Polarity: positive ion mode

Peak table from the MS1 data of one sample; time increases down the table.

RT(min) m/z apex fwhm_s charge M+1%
7.02 605.423 6.1e3 4 1 32
7.02 832.586 3.1e3 8 - -
7.03 269.643 1.0e4 4 2 28
7.03 310.310 6.0e3 4 - -
7.03 518.252 5.9e3 4 1 17
7.03 482.721 5.1e3 2 - -
7.03 588.259 3.5e3 3 - -
7.03 290.138 2.8e3 4 - -
7.03 495.236 2.0e3 3 - -
7.03 194.156 9.0e3 3 - -
7.03 538.247 7.5e3 2 1 30
7.03 501.297 6.9e3 3 2 61
7.03 461.264 5.9e3 4 1 26
7.03 518.257 5.7e3 2 1 18
7.03 752.516 4.1e3 20 1 39
7.03 472.359 3.4e3 9 - -
7.03 413.271 3.2e3 3 1 30
7.03 804.545 2.9e3 9 - -
7.03 302.616 2.8e3 3 - -
7.03 807.574 2.2e3 6 - -
7.04 500.241 3.0e3 4 - -
7.04 82.014 2.6e3 6 - -
7.04 778.534 2.2e3 4 1 40
7.04 522.319 1.2e4 2 2 47
7.04 561.398 7.5e3 3 - -
7.04 421.271 3.0e3 5 - -
7.04 726.557 2.6e3 8 1 57
7.04 236.999 2.1e3 3 - -
7.05 370.366 1.4e4 3 1 23
7.05 614.334 2.3e3 4 - -
7.05 177.956 2.1e3 5 - -
7.05 290.669 1.4e4 4 2 31
7.05 562.326 1.1e4 3 1 30
7.05 524.785 1.1e4 2 - -
7.05 506.360 8.8e3 3 1 25
7.05 323.639 7.5e3 3 2 35
7.05 631.327 5.3e3 2 1 33
7.05 592.348 3.9e3 3 1 41
7.05 546.591 3.8e3 2 - -
7.05 332.625 3.7e3 3 - -
